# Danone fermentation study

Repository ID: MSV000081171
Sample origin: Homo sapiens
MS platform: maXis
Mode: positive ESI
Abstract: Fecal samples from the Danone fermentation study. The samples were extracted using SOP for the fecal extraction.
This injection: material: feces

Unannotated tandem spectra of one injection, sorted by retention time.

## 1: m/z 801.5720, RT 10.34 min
{"Mz": [87.0434, 157.1039, 175.1321, 306.2040, 389.2599, 467.8102, 554.3707, 603.3989, 699.4786, 737.5200, 796.5675, 799.5244, 799.9287, 801.5653],
 "RelativeIntensity": [304, 234, 295, 254, 244, 251, 244, 234, 287, 292, 309, 256, 309, 1000]}

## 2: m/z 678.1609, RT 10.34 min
{"Mz": [117.0900, 186.1244, 228.8172, 337.1047, 365.1354, 366.1389, 389.2537, 409.2689, 438.2879, 447.2913, 467.3125, 495.2633, 607.3887, 663.4550],
 "RelativeIntensity": [191, 118, 118, 521, 1000, 203, 116, 117, 121, 182, 127, 113, 135, 263]}

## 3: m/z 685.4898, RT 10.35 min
{"Mz": [99.0806, 117.0905, 186.1259, 215.1497, 247.8307, 267.1784, 305.8720, 325.2178, 389.2533, 438.2896, 447.2936, 505.3353, 621.4221, 679.4627],
 "RelativeIntensity": [449, 909, 531, 429, 789, 703, 569, 504, 520, 469, 714, 461, 444, 1000]}

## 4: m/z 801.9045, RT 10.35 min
{"Mz": [87.0440, 117.0913, 157.1207, 438.2840, 467.3075, 496.3272, 505.3409, 583.3941, 612.4242, 687.1385, 737.5067, 795.5475, 799.9332, 801.9017],
 "RelativeIntensity": [264, 338, 195, 249, 212, 336, 291, 194, 253, 212, 232, 356, 240, 1000]}

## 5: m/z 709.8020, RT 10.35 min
{"Mz": [365.1351, 366.1390, 686.8010, 687.1396, 687.4780, 687.7985, 705.8057, 706.0937, 706.1467, 706.3064, 706.4912, 706.8241, 707.1501, 707.4871],
 "RelativeIntensity": [1000, 161, 337, 358, 178, 130, 74, 55, 176, 43, 174, 130, 74, 67]}

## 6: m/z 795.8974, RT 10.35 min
{"Mz": [87.0437, 101.0952, 175.1345, 305.8731, 409.2665, 447.2868, 467.3110, 525.8544, 670.4665, 679.4565, 686.8048, 737.5020, 793.2015, 793.4973],
 "RelativeIntensity": [179, 192, 216, 216, 369, 254, 192, 235, 196, 300, 192, 209, 226, 1000]}

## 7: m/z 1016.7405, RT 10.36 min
{"Mz": [87.0449, 447.2929, 563.3787, 621.4197, 679.4606, 737.5036, 738.5096, 795.5484, 853.5858, 911.6359, 912.6323, 1014.2687, 1015.2087, 1016.7379],
 "RelativeIntensity": [81, 91, 79, 118, 153, 123, 88, 133, 85, 130, 77, 84, 185, 1000]}

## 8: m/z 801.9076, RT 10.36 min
{"Mz": [99.0795, 117.0912, 467.3192, 496.3288, 496.8309, 505.3318, 525.8523, 554.3754, 563.3768, 621.4263, 737.4998, 795.5422, 799.5882, 801.9070],
 "RelativeIntensity": [362, 572, 242, 230, 230, 230, 271, 278, 280, 321, 292, 485, 333, 1000]}

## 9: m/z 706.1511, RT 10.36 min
{"Mz": [87.0441, 337.1087, 365.1374, 366.1447, 438.2975, 686.8024, 687.1382, 687.4758, 687.8137, 688.1552, 703.8177, 704.1519, 704.4960, 706.1478],
 "RelativeIntensity": [50, 37, 1000, 106, 62, 359, 359, 175, 95, 56, 46, 61, 111, 373]}

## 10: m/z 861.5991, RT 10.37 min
{"Mz": [87.0459, 157.1230, 795.5438, 802.8891, 803.2224, 803.5526, 804.2347, 841.5776, 854.2762, 859.2799, 859.6186, 859.9382, 859.9816, 861.6015],
 "RelativeIntensity": [83, 65, 63, 72, 298, 107, 106, 77, 77, 279, 431, 155, 99, 1000]}

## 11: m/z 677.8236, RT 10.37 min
{"Mz": [117.0911, 175.1332, 247.8280, 267.1781, 337.1044, 338.1093, 365.1360, 366.1407, 383.1395, 409.2701, 438.2911, 447.2938, 467.3106, 663.4586],
 "RelativeIntensity": [101, 85, 112, 83, 410, 84, 1000, 199, 80, 92, 95, 125, 165, 149]}

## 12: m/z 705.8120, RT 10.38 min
{"Mz": [115.0750, 157.1206, 175.1323, 338.0994, 365.1370, 366.1374, 686.8061, 687.1407, 687.4717, 687.8017, 688.1339, 703.4590, 704.1509, 705.8151],
 "RelativeIntensity": [32, 32, 40, 32, 1000, 168, 306, 370, 204, 64, 37, 31, 54, 442]}

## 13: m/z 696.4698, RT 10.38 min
{"Mz": [115.0771, 117.0918, 308.2081, 420.3029, 640.9246, 692.4872, 692.7982, 693.4694, 693.5727, 693.6098, 694.0000, 694.4820, 694.8231, 696.4697],
 "RelativeIntensity": [131, 173, 121, 200, 126, 128, 264, 159, 197, 121, 161, 157, 140, 1000]}

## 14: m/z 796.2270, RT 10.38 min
{"Mz": [87.0459, 175.1354, 233.1759, 313.1993, 380.2505, 438.2924, 447.2908, 467.3106, 496.3297, 496.8381, 505.3322, 737.5014, 793.4970, 794.4919],
 "RelativeIntensity": [160, 250, 243, 163, 186, 231, 251, 228, 266, 158, 277, 175, 1000, 482]}

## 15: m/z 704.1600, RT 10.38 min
{"Mz": [176.1358, 365.1354, 366.1423, 373.2251, 495.2632, 506.3390, 516.3541, 525.3484, 686.8015, 687.1382, 700.4803, 701.4728, 702.4979, 704.1646],
 "RelativeIntensity": [59, 1000, 331, 58, 59, 60, 57, 64, 111, 83, 145, 119, 154, 169]}

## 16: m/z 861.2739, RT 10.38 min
{"Mz": [421.9615, 621.4077, 802.8904, 803.2322, 803.5655, 803.8901, 804.2208, 858.3112, 858.5958, 859.2791, 859.5624, 859.6245, 859.7141, 861.2654],
 "RelativeIntensity": [65, 65, 186, 151, 164, 100, 81, 73, 94, 205, 58, 280, 55, 1000]}

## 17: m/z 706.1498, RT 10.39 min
{"Mz": [81.0310, 99.0815, 117.0897, 233.1764, 305.2063, 337.1120, 365.1375, 366.1386, 686.8015, 687.1380, 687.4805, 703.8242, 704.4860, 706.1444],
 "RelativeIntensity": [54, 49, 86, 59, 48, 73, 1000, 225, 398, 306, 161, 73, 150, 784]}

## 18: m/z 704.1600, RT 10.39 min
{"Mz": [87.0436, 99.0830, 117.0907, 337.1087, 365.1377, 366.1384, 387.2317, 503.3121, 505.3465, 686.8038, 687.1506, 699.9954, 702.4936, 704.1679],
 "RelativeIntensity": [69, 68, 42, 83, 1000, 161, 68, 46, 61, 144, 79, 55, 58, 86]}

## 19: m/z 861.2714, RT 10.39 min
{"Mz": [496.8546, 525.3563, 583.8918, 687.1426, 802.8943, 803.2251, 803.5653, 803.8807, 853.6035, 857.6894, 858.9617, 859.2727, 859.6123, 861.2659],
 "RelativeIntensity": [55, 60, 48, 60, 91, 223, 142, 96, 48, 69, 53, 163, 152, 1000]}

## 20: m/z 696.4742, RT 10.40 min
{"Mz": [81.0308, 87.0429, 186.1254, 357.9162, 467.3151, 475.2819, 496.3400, 525.3536, 692.4730, 692.8062, 693.4612, 694.5081, 694.9675, 696.4706],
 "RelativeIntensity": [115, 154, 106, 100, 106, 175, 108, 102, 152, 167, 204, 154, 304, 1000]}

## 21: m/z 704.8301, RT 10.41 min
{"Mz": [81.0314, 117.0924, 233.1727, 302.2096, 325.2188, 365.1354, 366.1391, 367.1429, 447.2990, 686.7969, 687.1328, 687.4695, 701.3937, 704.8373],
 "RelativeIntensity": [55, 76, 47, 63, 50, 1000, 196, 71, 60, 246, 156, 92, 47, 65]}

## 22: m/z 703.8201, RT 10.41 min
{"Mz": [81.0315, 87.0418, 117.0919, 247.8330, 351.2300, 365.1344, 366.1445, 445.2726, 467.3087, 686.8057, 699.9699, 700.4656, 701.5505, 703.8181],
 "RelativeIntensity": [117, 67, 156, 68, 78, 1000, 147, 75, 66, 71, 75, 73, 67, 165]}

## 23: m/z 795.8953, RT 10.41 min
{"Mz": [99.0800, 115.0744, 117.0896, 175.1333, 389.2493, 409.2621, 467.3102, 496.3281, 525.3481, 612.4081, 621.4274, 737.5062, 747.4843, 793.4964],
 "RelativeIntensity": [230, 235, 337, 234, 217, 296, 250, 214, 274, 301, 208, 235, 232, 1000]}

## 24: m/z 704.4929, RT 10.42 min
{"Mz": [81.0306, 99.0794, 117.0904, 206.1387, 215.1441, 351.2236, 365.1350, 366.1375, 561.3655, 621.4130, 686.8120, 687.1514, 699.4587, 704.4943],
 "RelativeIntensity": [134, 83, 87, 66, 65, 75, 1000, 125, 71, 71, 100, 95, 62, 361]}

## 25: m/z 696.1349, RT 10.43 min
{"Mz": [87.0433, 117.0932, 203.1280, 380.7484, 387.2401, 467.3010, 496.3315, 545.3626, 559.5217, 680.4642, 692.4517, 694.2289, 694.4904, 696.1349],
 "RelativeIntensity": [176, 430, 167, 129, 165, 160, 151, 129, 131, 151, 281, 140, 154, 1000]}

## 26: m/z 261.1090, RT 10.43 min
{"Mz": [90.9776, 123.0770, 135.0800, 152.1028, 178.1015, 238.8728, 245.1573, 261.1073],
 "RelativeIntensity": [219, 90, 67, 57, 64, 52, 44, 1000]}

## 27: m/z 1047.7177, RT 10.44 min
{"Mz": [81.0301, 87.0446, 200.1187, 874.1063, 1018.7086, 1019.2221, 1019.6923, 1023.6887, 1044.2469, 1044.5400, 1044.7291, 1045.2274, 1045.7441, 1047.7318],
 "RelativeIntensity": [34, 105, 43, 35, 68, 54, 49, 88, 129, 39, 190, 222, 206, 1000]}

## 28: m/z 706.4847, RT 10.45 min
{"Mz": [87.0429, 365.1352, 366.1386, 438.2927, 447.2934, 496.3349, 686.7939, 687.1397, 703.8140, 704.1567, 704.4830, 704.8352, 704.9636, 706.4846],
 "RelativeIntensity": [45, 408, 84, 39, 39, 31, 45, 57, 64, 85, 60, 54, 27, 1000]}

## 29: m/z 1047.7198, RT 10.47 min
{"Mz": [81.0335, 87.0426, 704.4797, 853.6055, 969.6555, 969.6962, 1023.7001, 1024.1340, 1024.1985, 1044.2357, 1044.7284, 1045.2351, 1045.7509, 1047.7217],
 "RelativeIntensity": [25, 41, 29, 34, 29, 31, 35, 25, 87, 141, 219, 158, 116, 1000]}

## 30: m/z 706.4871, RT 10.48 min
{"Mz": [87.0441, 117.0904, 175.1323, 247.8282, 286.8559, 365.1352, 366.1398, 438.2890, 447.2950, 679.4575, 704.1548, 704.4934, 704.8359, 706.4847],
 "RelativeIntensity": [62, 44, 33, 30, 28, 192, 47, 32, 35, 34, 68, 93, 83, 1000]}

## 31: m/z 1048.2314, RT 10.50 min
{"Mz": [81.0318, 87.0432, 679.4651, 737.5063, 1023.6924, 1024.2028, 1044.2250, 1044.7334, 1045.2424, 1045.7490, 1046.1943, 1046.2637, 1046.7050, 1048.2281],
 "RelativeIntensity": [32, 39, 25, 33, 50, 48, 81, 143, 141, 123, 35, 94, 553, 1000]}

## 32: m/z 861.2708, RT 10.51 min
{"Mz": [438.2924, 554.3723, 802.9009, 803.2273, 803.5612, 803.8943, 853.5738, 857.6738, 858.5685, 858.6453, 858.9359, 859.2794, 859.6075, 861.2677],
 "RelativeIntensity": [42, 49, 168, 185, 86, 74, 43, 44, 60, 42, 46, 253, 196, 1000]}

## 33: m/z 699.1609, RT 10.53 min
{"Mz": [87.0446, 99.0799, 117.0911, 175.1335, 273.1898, 305.8718, 389.2534, 409.2673, 438.2881, 447.2900, 467.3086, 563.3782, 621.4159, 696.8066],
 "RelativeIntensity": [522, 528, 935, 1000, 553, 562, 674, 646, 661, 913, 605, 885, 612, 695]}

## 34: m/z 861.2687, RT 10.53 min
{"Mz": [337.1089, 458.3102, 467.3138, 496.3311, 525.3571, 802.8917, 803.2152, 803.5640, 803.8950, 804.2195, 857.9651, 859.2836, 859.6242, 861.2726],
 "RelativeIntensity": [42, 42, 36, 43, 47, 89, 125, 69, 88, 40, 35, 140, 157, 1000]}

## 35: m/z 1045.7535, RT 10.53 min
{"Mz": [87.0434, 117.0915, 186.1258, 331.2141, 505.3387, 621.4232, 679.4587, 737.5008, 795.5491, 969.6619, 1023.6924, 1024.2217, 1044.2306, 1045.7571],
 "RelativeIntensity": [323, 201, 138, 138, 167, 219, 179, 190, 246, 249, 147, 241, 438, 1000]}

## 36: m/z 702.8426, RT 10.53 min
{"Mz": [87.0448, 99.0818, 117.0917, 233.1724, 365.1379, 389.2524, 409.2660, 438.2904, 467.3094, 505.3393, 563.3757, 621.4199, 679.4634, 699.4742],
 "RelativeIntensity": [1000, 710, 867, 747, 914, 912, 651, 704, 744, 955, 602, 638, 756, 742]}

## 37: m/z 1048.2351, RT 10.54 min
{"Mz": [87.0441, 621.4149, 737.4969, 911.6486, 1023.6899, 1024.2095, 1044.2291, 1044.7339, 1045.2487, 1045.7585, 1046.2531, 1046.5950, 1046.7079, 1048.2340],
 "RelativeIntensity": [22, 17, 21, 18, 17, 16, 46, 71, 141, 130, 76, 21, 279, 1000]}

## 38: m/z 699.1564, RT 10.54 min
{"Mz": [99.0805, 117.0913, 186.1229, 233.1769, 380.2462, 389.2472, 409.2689, 438.2924, 447.2923, 505.3367, 563.3757, 696.1431, 696.4714, 696.8019],
 "RelativeIntensity": [644, 1000, 545, 528, 553, 523, 677, 569, 857, 553, 531, 483, 679, 534]}

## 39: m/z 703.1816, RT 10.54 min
{"Mz": [87.0440, 117.0902, 247.8293, 267.1783, 305.8723, 365.1362, 371.2408, 409.2657, 438.2856, 447.2913, 467.3086, 505.3315, 621.4195, 679.4677],
 "RelativeIntensity": [564, 704, 524, 740, 628, 1000, 515, 720, 576, 549, 528, 514, 616, 596]}

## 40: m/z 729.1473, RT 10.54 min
{"Mz": [685.4355, 686.4379, 687.4446, 705.4768, 706.1501, 706.4869, 706.8234, 707.1581, 725.4989, 725.8189, 726.1629, 726.5129, 726.8135, 727.4725],
 "RelativeIntensity": [1000, 351, 118, 167, 337, 509, 176, 205, 119, 83, 61, 132, 56, 453]}

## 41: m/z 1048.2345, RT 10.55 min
{"Mz": [389.2445, 563.3791, 737.5031, 853.5793, 854.5974, 911.6351, 1023.7196, 1044.2271, 1044.7245, 1045.2500, 1045.7527, 1046.2603, 1046.7073, 1048.2322],
 "RelativeIntensity": [17, 16, 18, 13, 14, 15, 17, 30, 42, 135, 137, 89, 233, 1000]}

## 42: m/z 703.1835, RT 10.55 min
{"Mz": [87.0438, 117.0912, 175.1319, 305.8720, 363.9135, 365.1348, 389.2513, 409.2674, 447.2929, 467.3119, 525.3508, 563.3809, 621.4169, 679.4608],
 "RelativeIntensity": [703, 1000, 751, 659, 571, 926, 757, 460, 770, 542, 520, 477, 537, 774]}

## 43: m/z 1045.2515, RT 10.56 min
{"Mz": [87.0452, 115.0762, 505.3341, 561.3555, 621.4230, 679.4594, 680.4813, 737.4937, 738.5119, 795.5438, 853.5869, 969.6747, 1024.1937, 1045.2549],
 "RelativeIntensity": [277, 173, 166, 141, 189, 242, 148, 233, 184, 206, 191, 131, 230, 1000]}

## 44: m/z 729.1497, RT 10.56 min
{"Mz": [337.1124, 685.4370, 686.4377, 687.4485, 706.1501, 706.4868, 706.8164, 707.1667, 707.4909, 725.4889, 725.8261, 726.1631, 726.5112, 727.4797],
 "RelativeIntensity": [85, 1000, 589, 137, 356, 779, 485, 140, 120, 115, 105, 87, 74, 406]}

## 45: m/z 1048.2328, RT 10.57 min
{"Mz": [87.0433, 621.4163, 679.4563, 737.5037, 795.5414, 854.5893, 911.6288, 1044.2170, 1044.7295, 1045.2526, 1045.7523, 1046.2592, 1046.7081, 1048.2301],
 "RelativeIntensity": [21, 22, 16, 16, 23, 18, 18, 29, 33, 118, 142, 94, 131, 1000]}

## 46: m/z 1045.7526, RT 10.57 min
{"Mz": [117.0930, 447.2907, 563.3754, 679.4144, 679.4536, 737.5012, 738.5143, 795.5347, 853.6040, 854.5945, 911.6279, 969.6717, 1044.2249, 1045.7592],
 "RelativeIntensity": [226, 158, 242, 160, 223, 340, 200, 349, 158, 177, 296, 226, 279, 1000]}

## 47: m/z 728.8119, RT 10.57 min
{"Mz": [87.0398, 685.4368, 686.4430, 687.4249, 705.7964, 706.1500, 706.4833, 706.8234, 707.1512, 707.4930, 725.4883, 725.8315, 726.1593, 726.5180],
 "RelativeIntensity": [97, 1000, 455, 105, 81, 908, 710, 666, 354, 115, 287, 129, 182, 126]}

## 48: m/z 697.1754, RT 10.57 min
{"Mz": [81.0318, 99.0795, 117.0908, 247.8318, 267.1781, 325.2186, 409.2650, 409.7677, 438.2942, 438.7936, 447.2928, 467.3107, 496.3274, 525.3533],
 "RelativeIntensity": [462, 963, 752, 919, 585, 517, 679, 569, 501, 454, 1000, 622, 491, 543]}

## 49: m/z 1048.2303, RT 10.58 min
{"Mz": [563.3727, 679.4628, 680.4626, 737.5090, 795.5350, 853.5857, 911.6234, 1044.2407, 1044.7256, 1045.2502, 1045.7498, 1046.2587, 1046.7013, 1048.2306],
 "RelativeIntensity": [15, 19, 11, 19, 28, 12, 15, 18, 24, 118, 128, 76, 107, 1000]}

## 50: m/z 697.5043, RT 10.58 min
{"Mz": [117.0901, 175.1367, 247.8278, 267.1784, 325.2209, 380.2449, 389.2536, 438.7892, 447.2939, 467.3173, 496.3313, 505.3311, 525.3535, 679.4586],
 "RelativeIntensity": [610, 713, 961, 603, 685, 575, 627, 819, 833, 922, 681, 1000, 610, 716]}

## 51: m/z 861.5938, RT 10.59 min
{"Mz": [101.0979, 175.1336, 389.2421, 622.4142, 679.4580, 706.1406, 802.8961, 803.2176, 803.5532, 803.8995, 859.2747, 859.6112, 859.9505, 861.5984],
 "RelativeIntensity": [44, 55, 48, 49, 45, 53, 110, 138, 84, 44, 140, 438, 186, 1000]}

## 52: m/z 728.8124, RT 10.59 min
{"Mz": [337.1043, 685.4341, 686.3849, 686.4406, 706.1501, 706.4833, 706.8226, 707.1462, 707.4792, 725.1532, 725.4857, 725.8219, 726.1437, 726.5280],
 "RelativeIntensity": [127, 962, 67, 491, 626, 1000, 966, 290, 94, 142, 309, 87, 107, 67]}

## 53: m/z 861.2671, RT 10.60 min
{"Mz": [117.0902, 496.3265, 554.3660, 583.8971, 802.8931, 803.2281, 803.5603, 803.8883, 853.6045, 857.6805, 858.6281, 859.2704, 859.6129, 861.2659],
 "RelativeIntensity": [41, 33, 30, 31, 77, 173, 107, 79, 39, 35, 43, 154, 291, 1000]}

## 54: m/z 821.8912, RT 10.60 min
{"Mz": [87.0476, 117.0924, 706.4915, 802.8431, 802.8838, 803.2236, 803.5593, 803.8971, 804.2193, 818.5729, 818.9495, 819.9064, 820.2239, 821.8887],
 "RelativeIntensity": [103, 80, 74, 113, 186, 432, 254, 209, 158, 171, 112, 143, 255, 1000]}

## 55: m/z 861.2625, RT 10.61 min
{"Mz": [175.1352, 389.2482, 525.3480, 554.3759, 802.8855, 803.2244, 803.5518, 803.8836, 853.6004, 857.5705, 857.6024, 859.2796, 859.6123, 861.2641],
 "RelativeIntensity": [48, 45, 43, 45, 111, 174, 121, 49, 44, 41, 48, 190, 179, 1000]}

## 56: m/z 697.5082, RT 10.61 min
{"Mz": [117.0903, 157.1218, 175.1311, 186.1250, 244.1659, 247.8322, 267.1804, 409.2697, 438.2926, 447.2948, 467.3046, 496.3341, 525.3555, 621.4149],
 "RelativeIntensity": [1000, 459, 451, 564, 514, 549, 449, 762, 438, 794, 674, 978, 436, 519]}

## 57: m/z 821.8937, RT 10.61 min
{"Mz": [87.0444, 99.0810, 117.0939, 737.5010, 802.8896, 803.2225, 803.5646, 803.9019, 804.2450, 818.5580, 819.2441, 819.9017, 820.2339, 821.8861],
 "RelativeIntensity": [230, 157, 110, 114, 575, 437, 284, 169, 95, 120, 172, 361, 446, 1000]}

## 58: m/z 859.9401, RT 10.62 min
{"Mz": [99.0793, 117.0890, 496.3231, 525.3576, 612.9251, 641.4389, 706.4767, 802.8906, 803.2199, 803.5634, 803.8893, 853.5793, 857.6246, 859.9371],
 "RelativeIntensity": [260, 306, 276, 396, 283, 343, 298, 804, 1000, 638, 562, 313, 434, 743]}

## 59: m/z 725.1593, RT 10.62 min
{"Mz": [87.0430, 679.4620, 685.4329, 686.4401, 687.4459, 704.4701, 706.1545, 706.4884, 706.8193, 707.1565, 721.4877, 723.4965, 723.6119, 725.1580],
 "RelativeIntensity": [229, 108, 1000, 550, 106, 76, 742, 941, 552, 124, 103, 196, 141, 799]}

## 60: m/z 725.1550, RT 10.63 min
{"Mz": [87.0439, 233.1738, 663.4416, 685.4294, 686.4401, 706.1458, 706.4887, 706.8167, 707.1531, 722.5051, 723.1778, 723.5004, 723.6018, 725.1517],
 "RelativeIntensity": [233, 91, 86, 859, 751, 1000, 909, 700, 230, 195, 129, 305, 131, 811]}

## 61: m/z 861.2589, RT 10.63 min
{"Mz": [233.1700, 496.3364, 525.3527, 554.3666, 737.4883, 802.8831, 803.2174, 803.5529, 803.9017, 853.5619, 858.6747, 859.2812, 859.6130, 861.2657],
 "RelativeIntensity": [38, 35, 73, 39, 46, 37, 149, 45, 43, 41, 44, 97, 240, 1000]}

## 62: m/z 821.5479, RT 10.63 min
{"Mz": [81.0314, 87.0450, 157.1205, 203.1308, 337.1091, 706.4797, 802.8839, 803.2194, 803.5469, 803.8830, 818.5615, 819.5843, 819.8945, 821.5545],
 "RelativeIntensity": [71, 215, 69, 118, 75, 89, 348, 214, 145, 80, 133, 79, 246, 1000]}

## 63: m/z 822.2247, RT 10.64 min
{"Mz": [87.0448, 200.1202, 233.1687, 706.1464, 706.4832, 802.8840, 803.2180, 803.5540, 803.8840, 806.5425, 819.8922, 820.2450, 820.5563, 822.2248],
 "RelativeIntensity": [175, 104, 76, 108, 113, 293, 361, 389, 173, 74, 280, 110, 504, 1000]}

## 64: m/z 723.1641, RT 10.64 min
{"Mz": [87.0418, 302.2010, 344.8952, 397.3909, 582.3575, 685.3646, 685.4318, 686.4449, 706.1468, 706.4886, 719.4948, 720.4835, 720.6036, 721.5053],
 "RelativeIntensity": [103, 96, 99, 94, 81, 93, 1000, 250, 284, 147, 88, 84, 93, 203]}

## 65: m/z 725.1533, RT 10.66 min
{"Mz": [81.0296, 87.0444, 99.0785, 203.1257, 685.4354, 686.4374, 706.1495, 706.4832, 706.8189, 707.1589, 707.4850, 723.1669, 723.4953, 725.1523],
 "RelativeIntensity": [75, 137, 66, 68, 595, 355, 731, 810, 262, 168, 84, 112, 227, 1000]}

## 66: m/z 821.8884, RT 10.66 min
{"Mz": [81.0309, 87.0436, 158.9643, 802.8759, 803.2181, 803.5503, 803.8904, 804.2239, 806.9130, 818.5625, 818.9332, 819.8979, 820.2333, 821.8892],
 "RelativeIntensity": [95, 225, 90, 222, 298, 182, 81, 80, 65, 70, 79, 290, 290, 1000]}

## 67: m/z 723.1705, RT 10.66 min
{"Mz": [87.0436, 296.1893, 337.1075, 338.1044, 675.4446, 685.4360, 686.4371, 706.1492, 719.5065, 719.5945, 719.9976, 721.4963, 721.5931, 723.1691],
 "RelativeIntensity": [214, 120, 155, 111, 127, 1000, 314, 264, 155, 127, 109, 325, 109, 212]}

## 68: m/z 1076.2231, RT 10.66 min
{"Mz": [610.0097, 706.4834, 887.6033, 898.3868, 1032.2137, 1047.7141, 1048.2220, 1048.7301, 1048.7814, 1053.7078, 1073.2620, 1073.7574, 1074.2489, 1076.2240],
 "RelativeIntensity": [48, 84, 51, 49, 49, 179, 206, 172, 92, 74, 107, 229, 175, 1000]}

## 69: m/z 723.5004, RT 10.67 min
{"Mz": [81.0316, 87.0435, 200.1286, 233.1778, 257.1658, 447.2894, 685.4362, 686.4521, 706.1488, 706.4892, 706.8350, 721.4953, 721.6052, 723.5015],
 "RelativeIntensity": [163, 312, 194, 273, 168, 184, 1000, 182, 235, 449, 168, 432, 166, 494]}

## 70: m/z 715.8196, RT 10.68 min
{"Mz": [101.0936, 226.2331, 337.0985, 394.2466, 621.4255, 712.1353, 712.4775, 712.5786, 712.9764, 713.3640, 713.4777, 713.8309, 714.1534, 715.8197],
 "RelativeIntensity": [105, 112, 117, 131, 122, 110, 172, 105, 122, 167, 255, 131, 174, 1000]}

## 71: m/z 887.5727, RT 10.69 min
{"Mz": [503.2474, 531.2430, 549.2569, 591.2646, 592.2632, 608.2761, 609.2755, 861.2688, 861.3183, 861.6050, 861.9280, 885.6010, 885.9620, 887.5657],
 "RelativeIntensity": [372, 430, 250, 997, 210, 247, 593, 302, 180, 284, 143, 176, 141, 1000]}

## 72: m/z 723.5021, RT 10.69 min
{"Mz": [87.0443, 117.0874, 200.1261, 229.1455, 258.1639, 685.4392, 686.4343, 687.4341, 706.1487, 706.4904, 707.1620, 720.4400, 721.5034, 723.5063],
 "RelativeIntensity": [276, 136, 181, 223, 146, 1000, 381, 144, 460, 381, 159, 202, 278, 478]}

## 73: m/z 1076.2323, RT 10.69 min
{"Mz": [87.0439, 899.9627, 1046.7031, 1047.7358, 1048.2437, 1048.7377, 1049.2305, 1053.2520, 1053.7113, 1072.2627, 1073.2327, 1073.7604, 1074.2529, 1076.2328],
 "RelativeIntensity": [51, 51, 64, 147, 132, 48, 52, 53, 58, 53, 102, 153, 189, 1000]}

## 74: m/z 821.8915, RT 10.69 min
{"Mz": [87.0445, 200.1219, 345.2256, 706.4828, 802.8909, 803.2245, 803.5576, 803.9071, 818.5670, 818.9317, 819.5901, 819.9070, 820.2383, 821.8976],
 "RelativeIntensity": [174, 89, 93, 116, 313, 416, 176, 95, 220, 155, 131, 314, 307, 1000]}

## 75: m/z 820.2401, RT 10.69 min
{"Mz": [87.0428, 101.0972, 117.0902, 706.5038, 802.8903, 803.2274, 803.5637, 816.0638, 816.4611, 816.5740, 817.0696, 818.2458, 818.5866, 820.2364],
 "RelativeIntensity": [268, 306, 394, 213, 642, 300, 187, 597, 190, 610, 255, 242, 448, 1000]}

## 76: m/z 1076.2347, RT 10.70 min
{"Mz": [87.0447, 200.1216, 203.1333, 226.9517, 1047.7205, 1048.2469, 1048.7648, 1053.2234, 1073.2627, 1073.7511, 1074.1741, 1074.2747, 1074.4326, 1076.2318],
 "RelativeIntensity": [77, 56, 47, 39, 83, 129, 46, 56, 125, 174, 54, 128, 41, 1000]}

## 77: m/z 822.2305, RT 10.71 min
{"Mz": [81.0320, 87.0434, 689.4706, 706.1555, 707.1407, 787.0561, 802.8756, 803.2214, 803.5489, 818.5818, 819.9055, 820.2394, 820.5707, 822.2277],
 "RelativeIntensity": [73, 97, 86, 90, 76, 71, 169, 283, 243, 133, 206, 337, 497, 1000]}

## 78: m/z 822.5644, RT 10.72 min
{"Mz": [87.0468, 706.4877, 802.8922, 803.2228, 803.5544, 803.8952, 819.1856, 819.6094, 819.9085, 820.2324, 820.5698, 820.9023, 821.0307, 822.5654],
 "RelativeIntensity": [143, 69, 388, 250, 379, 153, 94, 103, 379, 482, 419, 252, 71, 1000]}

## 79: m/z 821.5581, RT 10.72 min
{"Mz": [81.0324, 87.0447, 203.1266, 233.1747, 786.5317, 803.2186, 803.5560, 803.8707, 818.5724, 818.8876, 819.2482, 819.6508, 819.9130, 821.5521],
 "RelativeIntensity": [105, 262, 95, 114, 120, 277, 120, 96, 127, 98, 99, 98, 251, 1000]}

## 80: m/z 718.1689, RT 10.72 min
{"Mz": [87.0449, 117.0910, 200.1214, 267.1790, 337.1090, 399.7379, 438.2913, 503.3256, 714.4352, 715.4217, 715.4846, 715.8203, 716.1588, 716.4918],
 "RelativeIntensity": [206, 176, 101, 101, 106, 80, 90, 96, 93, 131, 1000, 616, 374, 223]}

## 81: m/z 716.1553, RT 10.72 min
{"Mz": [87.0432, 101.0973, 117.0899, 157.1230, 296.1893, 337.1043, 345.2311, 409.2659, 448.3018, 495.8265, 505.3355, 583.3892, 679.4619, 716.1525],
 "RelativeIntensity": [345, 382, 836, 309, 733, 485, 315, 406, 321, 315, 345, 570, 430, 1000]}

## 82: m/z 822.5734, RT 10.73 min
{"Mz": [87.0431, 706.8240, 802.8881, 803.2243, 803.5591, 803.8834, 806.5447, 819.9044, 820.2323, 820.3449, 820.5889, 820.9141, 821.0688, 822.5652],
 "RelativeIntensity": [184, 132, 486, 229, 148, 225, 104, 194, 250, 104, 448, 385, 163, 1000]}

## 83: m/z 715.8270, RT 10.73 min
{"Mz": [81.0286, 87.0435, 115.0746, 175.1359, 200.1191, 228.8197, 244.1694, 325.7232, 373.2352, 400.4915, 447.2971, 496.3353, 712.4625, 715.8180],
 "RelativeIntensity": [99, 89, 112, 133, 82, 84, 69, 71, 120, 76, 133, 90, 146, 1000]}

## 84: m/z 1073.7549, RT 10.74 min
{"Mz": [87.0436, 215.1599, 310.9878, 746.0662, 765.4777, 802.9039, 961.2293, 1030.2407, 1052.7183, 1053.6475, 1062.5233, 1070.7521, 1071.7871, 1073.7446],
 "RelativeIntensity": [462, 150, 150, 162, 162, 146, 174, 206, 292, 146, 162, 292, 154, 1000]}

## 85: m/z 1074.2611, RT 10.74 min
{"Mz": [87.0448, 200.1181, 233.1781, 418.2532, 639.1113, 679.4548, 765.5008, 1052.7129, 1053.2286, 1053.7275, 1071.2889, 1071.7694, 1072.2834, 1074.2577],
 "RelativeIntensity": [254, 83, 81, 94, 104, 109, 85, 179, 98, 209, 149, 100, 98, 1000]}

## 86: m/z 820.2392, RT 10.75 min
{"Mz": [87.0443, 359.2015, 553.3638, 554.8671, 661.9540, 786.5363, 787.5381, 802.8923, 803.2175, 816.0640, 816.5700, 816.6791, 817.0444, 820.2277],
 "RelativeIntensity": [423, 197, 239, 218, 205, 197, 278, 380, 479, 1000, 910, 214, 312, 448]}

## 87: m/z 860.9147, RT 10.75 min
{"Mz": [438.8006, 496.3351, 583.9083, 670.4624, 679.4577, 737.5052, 795.5495, 803.2228, 803.5681, 803.8909, 804.2406, 853.5837, 854.5823, 859.2689],
 "RelativeIntensity": [356, 393, 410, 336, 451, 430, 463, 352, 598, 655, 320, 356, 430, 1000]}

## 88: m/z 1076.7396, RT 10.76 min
{"Mz": [87.0427, 145.0833, 226.9435, 371.2393, 1047.7380, 1048.2363, 1052.7421, 1053.2368, 1072.8082, 1073.2430, 1073.7557, 1074.2516, 1074.7711, 1076.7411],
 "RelativeIntensity": [66, 33, 36, 35, 76, 36, 34, 30, 30, 111, 150, 213, 150, 1000]}

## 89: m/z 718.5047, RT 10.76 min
{"Mz": [81.0307, 87.0438, 99.0815, 117.0921, 203.1301, 267.1722, 337.1044, 438.3025, 467.3142, 554.3829, 715.4849, 715.8160, 716.1523, 716.4836],
 "RelativeIntensity": [179, 255, 165, 204, 144, 208, 218, 195, 202, 169, 1000, 893, 424, 430]}

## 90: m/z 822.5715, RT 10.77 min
{"Mz": [87.0450, 273.1859, 364.2548, 802.8830, 803.2142, 803.2458, 803.5510, 803.8937, 819.5950, 819.9032, 820.2346, 820.5783, 820.9113, 822.5655],
 "RelativeIntensity": [65, 66, 71, 288, 154, 132, 90, 92, 73, 221, 342, 245, 358, 1000]}

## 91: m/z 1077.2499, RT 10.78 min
{"Mz": [87.0442, 1047.7367, 1052.7101, 1053.2419, 1054.7594, 1073.2532, 1073.7502, 1074.2568, 1074.7826, 1075.2502, 1075.2960, 1075.5938, 1075.7296, 1077.2479],
 "RelativeIntensity": [69, 37, 57, 39, 49, 122, 116, 135, 93, 83, 57, 42, 1000, 909]}
